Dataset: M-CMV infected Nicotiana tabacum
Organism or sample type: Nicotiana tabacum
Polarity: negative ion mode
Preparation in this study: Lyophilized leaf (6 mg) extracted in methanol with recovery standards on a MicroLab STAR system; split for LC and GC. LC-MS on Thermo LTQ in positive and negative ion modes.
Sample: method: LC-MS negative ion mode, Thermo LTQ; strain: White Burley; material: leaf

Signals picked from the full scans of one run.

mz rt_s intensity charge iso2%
517.1 232 7.8e2 - -
317.8 232 7.5e2 - -
562.6 232 6.8e2 - -
474.9 232 1.1e3 - -
391.2 232 1.1e3 - -
412.8 232 8.2e2 - -
521.0 232 7.9e2 - -
671.7 232 7.0e2 - -
732.4 232 6.9e2 - -
607.4 232 6.4e2 - -
504.7 232 6.2e2 - -
453.3 233 2.4e3 - -
220.2 233 2.0e3 - -
301.2 233 1.4e3 - -
356.7 233 9.2e2 - -
311.2 233 9.1e2 - -
343.3 233 7.2e2 - -
442.9 233 6.4e2 - -
288.2 233 6.3e2 - -
385.1 233 6.3e2 - -
272.7 233 1.6e3 - -
650.0 233 1.1e3 - -
487.0 233 9.9e2 - -
544.2 233 7.6e2 - -
399.0 233 7.3e2 - -
305.0 233 7.0e2 - -
394.8 233 6.9e2 - -
382.9 233 6.6e2 - -
573.7 233 6.3e2 - -
587.1 234 1.8e3 1 -
350.9 234 1.1e3 - -
231.0 234 9.7e2 - -
280.5 234 9.3e2 - -
196.3 234 8.9e2 - -
537.4 234 8.4e2 - -
542.0 234 8.4e2 - -
541.3 234 8.0e2 - -
404.0 234 7.0e2 - -
396.3 234 6.7e2 - -
805.4 234 2.8e3 1 -
222.3 234 1.7e3 - -
312.4 234 1.5e3 - -
543.1 234 1.3e3 - -
258.5 234 1.2e3 - -
586.2 234 1.0e3 - -
314.3 234 8.0e2 - -
291.1 234 7.3e2 - -
485.4 234 7.2e2 - -
292.2 234 6.9e2 - -
315.2 234 1.5e3 - -
389.0 234 8.7e2 - -
437.1 234 8.3e2 - -
503.2 234 6.5e2 - -
406.3 234 6.5e2 - -
250.7 235 3.4e3 - -
381.0 235 7.9e2 - -
450.4 235 7.2e2 - -
370.7 235 6.2e2 - -
733.2 235 1.7e3 - -
445.2 235 1.4e3 1 -
467.3 235 9.9e2 - -
563.8 235 7.5e2 1 -
623.5 235 6.7e2 - -
440.8 236 7.4e2 - -
266.2 236 7.1e2 - -
273.0 236 1.1e3 - -
327.2 236 1.1e3 - -
434.5 236 7.9e2 - -
424.0 236 7.2e2 - -
504.4 236 6.4e2 - -
481.2 237 3.7e3 1 14
249.0 237 2.4e3 - -
468.2 237 1.1e3 - -
270.1 237 1.0e3 - -
469.7 237 1.0e3 - -
298.3 237 8.0e2 - -
490.7 237 7.4e2 - -
367.1 237 6.8e2 - -
718.7 237 6.6e2 - -
425.0 237 3.5e3 1 -
413.2 237 2.4e3 1 -
201.1 237 2.0e3 - -
350.7 237 1.2e3 - -
319.6 237 8.9e2 - -
317.5 237 8.9e2 - -
324.6 237 7.6e2 - -
331.0 237 7.6e2 - -
491.0 237 7.5e2 - -
551.7 237 6.3e2 - -
357.1 238 4.3e3 1 11
517.3 238 2.4e3 1 -
328.6 238 9.8e2 - -
300.3 238 8.3e2 - -
914.4 238 6.7e2 - -
286.1 238 9.4e2 - -
388.5 238 9.4e2 - -
515.3 238 8.2e2 - -
387.3 238 6.9e2 - -
606.8 238 6.9e2 - -
476.0 238 6.5e2 - -
82.2 239 1.2e3 - -
601.2 239 9.4e2 - -
535.5 239 7.6e2 - -
287.1 239 7.6e2 - -
410.9 239 7.5e2 - -
598.7 239 6.5e2 - -
369.2 239 2.8e3 1 -
289.1 239 2.2e3 - -
819.3 239 1.6e3 1 -
345.2 239 1.1e3 - -
469.1 239 1.1e3 - -
489.2 239 1.0e3 - -
314.9 239 9.9e2 - -
536.6 239 8.5e2 - -
375.0 239 7.4e2 - -
258.7 240 1.4e3 - -
390.2 240 7.7e2 - -
514.2 240 6.3e2 - -
236.8 240 1.7e3 - -
470.3 240 7.5e2 - -
385.2 240 7.0e2 - -
265.1 241 4.0e3 - -
281.1 241 2.5e3 - -
334.3 241 1.2e3 - -
433.2 241 9.6e2 - -
329.3 241 8.1e2 - -
504.8 241 6.4e2 - -
554.9 241 6.2e2 - -
485.0 241 1.2e3 1 -
389.1 241 1.2e3 - -
417.9 241 1.0e3 - -
619.5 241 7.3e2 - -
291.3 242 2.1e3 1 -
373.0 242 1.7e3 - -
350.4 242 1.4e3 - -
440.7 242 8.8e2 - -
354.9 242 7.1e2 - -
380.5 242 7.0e2 - -
391.0 242 6.6e2 - -
524.1 242 6.6e2 - -
371.2 242 5.4e3 1 -
277.1 242 1.5e3 - -
236.5 242 1.4e3 - -
491.6 242 1.0e3 - -
535.3 242 1.0e3 - -
407.3 242 9.3e2 - -
499.4 242 7.1e2 - -
248.1 242 6.5e2 - -
812.8 243 1.4e3 - -
451.4 243 8.6e2 - -
515.4 243 7.3e2 - -
523.3 243 6.3e2 - -
395.2 243 3.8e3 - -
334.7 243 1.4e3 - -
263.1 243 8.3e2 - -
584.9 243 7.9e2 - -
353.1 243 7.4e2 - -
577.1 243 7.1e2 - -
683.8 243 6.3e2 - -
449.2 244 1.2e3 - -
513.2 244 1.1e3 - -
317.7 244 7.8e2 - -
418.5 244 7.6e2 - -
546.1 244 6.9e2 - -
309.1 244 6.5e2 - -
450.2 244 6.4e2 - -
265.1 244 2.7e3 - -
237.2 244 1.4e3 - -
285.2 244 9.2e2 - -
315.1 244 8.1e2 - -
477.4 244 7.2e2 - -
293.2 244 6.9e2 - -
305.2 244 6.7e2 - -
241.2 245 2.1e3 - -
651.4 245 1.8e3 1 -
264.3 245 1.6e3 - -
313.0 245 1.5e3 - -
396.7 245 8.1e2 - -
303.2 245 7.5e2 - -
769.6 245 7.3e2 - -
563.2 245 7.1e2 - -
592.5 245 7.0e2 - -
96.2 245 2.2e3 - -
514.4 245 8.0e2 - -
621.3 245 7.3e2 - -
579.4 245 6.8e2 - -
555.6 245 6.7e2 - -
282.1 246 6.8e2 - -
464.9 246 6.2e2 - -
266.3 246 9.9e2 - -
400.8 246 7.3e2 - -
387.1 246 6.8e2 - -
292.6 246 6.7e2 - -
443.3 247 1.3e3 - -
370.7 247 9.9e2 - -
82.1 247 7.9e2 - -
366.9 247 7.5e2 - -
436.4 247 7.1e2 - -
512.9 247 6.8e2 - -
565.0 247 6.2e2 - -
649.3 247 7.7e2 - -
420.1 247 7.6e2 - -
483.4 247 7.4e2 - -
731.2 247 7.0e2 - -
393.9 247 7.0e2 - -
278.6 247 6.7e2 - -
540.8 247 6.4e2 - -
286.7 248 1.0e3 - -
342.4 248 8.4e2 - -
451.1 248 7.8e2 - -
543.2 248 6.8e2 - -
442.9 248 6.4e2 - -
250.3 248 4.0e3 - -
635.6 248 1.7e3 - -
388.9 248 9.5e2 - -
448.6 248 8.5e2 - -
520.5 248 8.3e2 - -
544.1 248 7.7e2 - -
331.1 248 7.1e2 - -
314.2 248 7.0e2 - -
301.1 248 6.9e2 - -
909.3 248 6.5e2 - -
440.1 248 6.3e2 - -
504.3 248 6.2e2 - -
263.1 249 1.8e3 - -
473.5 249 1.2e3 - -
472.4 249 1.0e3 - -
392.8 249 9.1e2 - -
326.3 249 8.8e2 - -
594.0 249 7.0e2 - -
515.6 249 6.5e2 - -
447.8 249 6.2e2 - -
325.2 249 2.3e3 - -
266.9 249 1.8e3 - -
271.3 249 1.2e3 - -
531.3 249 7.9e2 - -
240.1 249 7.2e2 - -
959.0 249 7.2e2 - -
204.2 249 3.4e3 - -
205.1 249 2.0e3 - -
733.3 249 1.9e3 - -
218.1 249 1.4e3 - -
252.1 249 1.1e3 - -
761.4 249 9.3e2 - -
606.8 249 8.2e2 - -
645.2 249 7.5e2 - -
580.5 249 7.5e2 - -
441.7 249 7.3e2 - -
562.0 249 7.3e2 - -
361.3 249 6.2e2 - -
805.4 250 5.1e3 1 -
111.3 250 4.2e3 - -
318.6 250 2.6e3 - -
316.2 250 2.3e3 - -
432.9 250 2.1e3 - -
654.6 250 1.8e3 - -
736.9 250 9.4e2 - -
672.7 250 8.8e2 - -
536.4 250 8.6e2 - -
386.9 250 7.0e2 - -
437.1 250 6.9e2 - -
654.2 250 4.7e3 - -
390.0 250 3.2e3 - -
365.1 250 2.3e3 - -
715.2 250 1.5e3 - -
507.2 250 1.3e3 - -
693.4 250 1.0e3 - -
966.7 250 9.4e2 - -
701.8 250 9.2e2 - -
721.5 250 8.7e2 - -
463.7 250 8.6e2 - -
667.3 250 6.8e2 - -
411.0 251 5.4e3 1 -
363.0 251 4.4e3 1 -
154.2 251 4.3e3 - -
314.7 251 1.6e3 - -
341.1 251 1.4e3 - -
459.5 251 9.9e2 - -
770.3 251 7.0e2 - -
824.9 251 6.8e2 - -
827.4 251 6.3e2 - -
541.3 251 1.5e3 - -
295.1 251 1.1e3 - -
455.1 251 9.8e2 - -
456.2 251 9.0e2 - -
296.3 251 9.0e2 - -
622.6 251 8.2e2 - -
820.9 251 8.2e2 - -
471.2 251 7.3e2 - -
532.5 251 7.0e2 - -
764.9 251 6.8e2 - -
254.5 252 3.4e3 - -
763.5 252 1.1e3 - -
569.5 252 1.1e3 - -
210.1 252 9.0e2 - -
714.5 252 8.6e2 - -
489.4 252 8.4e2 - -
548.9 252 8.4e2 - -
378.8 252 8.3e2 - -
323.2 252 2.3e3 - -
275.1 252 2.2e3 - -
190.2 252 1.2e3 - -
803.3 252 1.1e3 1 -
494.6 252 1.1e3 - -
533.1 252 1.0e3 - -
565.7 252 8.7e2 - -
695.1 252 8.7e2 - -
849.5 252 8.1e2 - -
446.8 252 7.5e2 - -
711.5 252 7.1e2 - -
444.5 252 6.4e2 - -
222.4 253 1.8e3 - -
723.2 253 9.1e2 - -
313.1 253 8.3e2 - -
448.1 253 8.3e2 - -
238.5 253 8.5e2 - -
421.4 253 7.4e2 - -
344.9 253 7.1e2 - -
561.0 253 7.0e2 - -
733.2 253 6.9e2 - -
178.3 254 2.1e3 - -
427.3 254 2.0e3 - -
203.1 254 1.7e3 - -
371.0 254 1.1e3 - -
511.3 254 7.6e2 - -
467.4 254 1.4e3 - -
376.2 254 1.0e3 - -
287.1 254 8.2e2 - -
543.3 254 6.6e2 - -
533.6 254 6.6e2 - -
337.2 254 6.4e2 - -
314.3 254 6.2e2 - -
372.3 255 1.2e3 - -
364.6 255 9.8e2 - -
490.4 255 9.1e2 - -
488.3 255 8.7e2 - -
289.1 255 7.4e2 - -
714.8 255 6.4e2 - -
675.1 255 6.3e2 - -
595.5 255 6.3e2 - -
333.2 255 4.5e3 - -
334.4 255 1.9e3 - -
206.4 255 1.9e3 - -
417.1 255 8.7e2 - -
418.0 255 8.6e2 - -
403.2 256 1.8e3 - -
273.3 256 1.2e3 - -
449.3 256 1.0e3 - -
370.2 256 8.5e2 - -
683.5 256 7.9e2 - -
411.3 256 7.4e2 - -
380.9 256 6.9e2 - -
833.4 256 6.8e2 - -
575.5 256 6.6e2 - -
356.7 256 2.2e3 1 19
236.3 256 1.7e3 - -
341.1 256 1.3e3 - -
258.4 256 1.0e3 - -
263.0 256 9.0e2 - -
342.3 256 7.2e2 - -
519.4 256 9.9e2 - -
428.8 256 9.5e2 - -
821.7 256 8.3e2 - -
359.3 256 7.9e2 - -
420.3 256 7.0e2 - -
531.1 256 6.7e2 - -
332.4 256 6.3e2 - -
835.4 257 2.6e3 1 20
438.8 257 9.2e2 - -
821.3 257 9.1e2 1 -
419.0 257 9.0e2 - -
367.2 257 7.0e2 - -
613.0 257 6.9e2 - -
696.6 257 6.7e2 - -
478.3 257 6.2e2 - -
334.7 257 1.7e3 - -
434.9 257 7.7e2 - -
518.5 257 7.0e2 - -
618.5 258 1.5e3 1 -
399.1 258 1.2e3 - -
541.2 258 1.2e3 1 -
519.6 258 9.0e2 - -
448.8 258 8.4e2 - -
433.0 258 7.6e2 - -
661.4 258 7.5e2 - -
472.8 258 6.9e2 - -
196.1 258 6.6e2 - -
576.8 258 6.2e2 - -
409.2 258 1.5e3 1 -
321.2 258 1.3e3 - -
623.4 258 8.5e2 - -
499.2 258 7.4e2 - -
474.9 258 6.7e2 - -
451.4 259 3.5e3 1 -
312.8 259 1.1e3 - -
624.9 259 9.4e2 - -
456.6 259 7.4e2 - -
770.6 259 6.9e2 - -
396.8 259 6.9e2 - -
684.9 259 6.9e2 - -
